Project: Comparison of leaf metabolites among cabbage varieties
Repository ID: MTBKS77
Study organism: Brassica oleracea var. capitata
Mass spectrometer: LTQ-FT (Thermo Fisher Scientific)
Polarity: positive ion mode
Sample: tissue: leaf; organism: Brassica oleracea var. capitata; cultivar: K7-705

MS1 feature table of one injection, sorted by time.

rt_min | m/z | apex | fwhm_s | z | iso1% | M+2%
34.70 | 610.273 | 1.8e4 | 12 | - | - | -
34.70 | 224.185 | 1.6e4 | 25 | - | - | -
34.70 | 541.273 | 1.1e4 | 27 | - | - | -
34.76 | 811.903 | 1.1e4 | 16 | - | - | -
34.76 | 833.472 | 9.7e3 | 104 | - | - | -
34.76 | 379.044 | 8.6e3 | 72 | - | - | -
34.76 | 469.339 | 8.3e3 | 68 | - | - | -
34.79 | 729.525 | 8.9e3 | 33 | - | - | -
34.79 | 726.344 | 8.2e3 | 35 | - | - | -
34.83 | 249.206 | 1.6e4 | 18 | - | - | -
34.83 | 338.341 | 1.4e4 | 53 | - | - | -
34.83 | 640.286 | 1.1e4 | 40 | - | - | -
34.83 | 726.389 | 9.5e3 | 19 | - | - | -
34.83 | 469.347 | 9.3e3 | 16 | - | - | -
34.83 | 612.289 | 8.8e3 | 21 | - | - | -
34.83 | 540.927 | 7.6e3 | 35 | - | - | -
34.86 | 228.195 | 4.7e4 | 10 | - | - | -
34.86 | 381.035 | 3.7e4 | 27 | - | - | -
34.86 | 632.364 | 1.7e4 | 16 | - | - | -
34.89 | 309.997 | 1.5e4 | 33 | - | - | -
34.89 | 607.396 | 8.7e3 | 29 | - | - | -
34.93 | 228.196 | 4.8e4 | 13 | - | - | -
34.93 | 378.018 | 9.1e3 | 50 | - | - | -
34.99 | 223.613 | 1.1e4 | 45 | - | - | -
34.99 | 611.262 | 8.4e3 | 9 | - | - | -
34.99 | 712.488 | 8.3e3 | 15 | - | - | -
35.02 | 318.298 | 2.9e4 | 13 | - | - | -
35.02 | 318.293 | 2.2e4 | 9 | - | - | -
35.02 | 324.207 | 1.2e4 | 23 | - | - | -
35.02 | 552.355 | 1.1e4 | 13 | - | - | -
35.02 | 727.328 | 6.8e3 | 19 | - | - | -
35.05 | 376.042 | 4.8e4 | 15 | - | - | -
35.05 | 382.029 | 2.6e4 | 35 | - | - | -
35.05 | 198.185 | 9.7e3 | 13 | - | - | -
35.05 | 142.097 | 8.7e3 | 46 | - | - | -
35.05 | 1103.616 | 7.5e3 | 11 | - | - | -
35.11 | 541.281 | 2.7e4 | 36 | - | - | -
35.11 | 835.535 | 1.3e4 | 21 | - | - | -
35.11 | 389.112 | 1.1e4 | 7 | - | - | -
35.11 | 540.593 | 1.0e4 | 36 | - | - | -
35.14 | 1132.738 | 2.6e4 | 164 | - | - | -
35.14 | 308.000 | 1.6e4 | 13 | - | - | -
35.14 | 559.341 | 7.6e3 | 29 | - | - | -
35.18 | 728.365 | 1.2e4 | 13 | - | - | -
35.21 | 608.267 | 1.4e4 | 27 | - | - | -
35.21 | 1134.743 | 1.0e4 | 29 | - | - | -
35.21 | 223.608 | 7.6e3 | 34 | - | - | -
35.24 | 1104.705 | 1.2e4 | 40 | - | - | -
35.24 | 379.043 | 8.4e3 | 17 | - | - | -
35.27 | 249.206 | 2.1e4 | 34 | - | - | -
35.27 | 315.093 | 1.6e4 | 31 | - | - | -
35.27 | 707.434 | 8.0e3 | 19 | - | - | -
35.30 | 610.273 | 1.5e4 | 17 | - | - | -
35.30 | 726.376 | 1.3e4 | 37 | - | - | -
35.30 | 223.618 | 9.2e3 | 14 | - | - | -
35.34 | 381.035 | 3.6e4 | 21 | - | - | -
35.34 | 811.877 | 9.2e3 | 15 | - | - | -
35.37 | 382.029 | 3.0e4 | 21 | - | - | -
35.37 | 224.185 | 1.8e4 | 57 | - | - | -
35.37 | 198.185 | 9.3e3 | 25 | - | - | -
35.40 | 239.212 | 8.3e3 | 33 | - | - | -
35.43 | 308.000 | 2.0e4 | 17 | - | - | -
35.43 | 309.997 | 1.7e4 | 21 | - | - | -
35.43 | 1123.717 | 1.3e4 | 69 | - | - | -
35.43 | 833.500 | 1.2e4 | 42 | - | - | -
35.47 | 338.341 | 3.0e4 | 50 | - | - | -
35.47 | 249.206 | 2.1e4 | 39 | - | - | -
35.47 | 1124.616 | 1.2e4 | 17 | - | - | -
35.47 | 726.345 | 9.2e3 | 15 | - | - | -
35.47 | 389.111 | 8.5e3 | 29 | - | - | -
35.47 | 696.467 | 7.6e3 | 25 | - | - | -
35.50 | 380.038 | 2.1e4 | 6 | - | - | -
35.50 | 725.494 | 1.0e4 | 31 | - | - | -
35.53 | 267.236 | 7.0e3 | 17 | - | - | -
35.59 | 685.495 | 7.8e3 | 25 | - | - | -
35.63 | 541.281 | 3.2e4 | 19 | - | - | -
35.63 | 391.284 | 9.6e3 | 68 | - | - | -
35.63 | 711.463 | 8.6e3 | 13 | - | - | -
35.63 | 702.475 | 7.0e3 | 21 | - | - | -
35.63 | 266.235 | 6.9e3 | 18 | - | - | -
35.66 | 812.420 | 1.1e4 | 37 | - | - | -
35.66 | 612.289 | 9.2e3 | 53 | - | - | -
35.66 | 235.185 | 8.4e3 | 13 | - | - | -
35.66 | 579.366 | 7.7e3 | 12 | - | - | -
35.66 | 469.347 | 7.0e3 | 21 | - | - | -
35.66 | 540.623 | 6.9e3 | 14 | - | - | -
35.69 | 315.093 | 1.0e4 | 10 | - | - | -
35.69 | 1119.793 | 8.8e3 | 19 | - | - | -
35.72 | 1146.754 | 1.3e4 | 68 | - | - | -
35.72 | 727.510 | 1.3e4 | 76 | - | - | -
35.72 | 541.614 | 1.1e4 | 21 | - | - | -
35.72 | 239.212 | 7.1e3 | 13 | - | - | -
35.76 | 1133.741 | 1.9e4 | 147 | - | - | -
35.76 | 308.000 | 1.7e4 | 12 | - | - | -
35.76 | 699.496 | 1.4e4 | 29 | - | - | -
35.76 | 609.238 | 1.0e4 | 19 | - | - | -
35.79 | 541.281 | 3.2e4 | 12 | - | - | -
35.79 | 810.956 | 1.0e4 | 37 | - | - | -
35.79 | 697.479 | 9.5e3 | 20 | - | - | -
35.79 | 327.271 | 7.7e3 | 34 | - | - | -
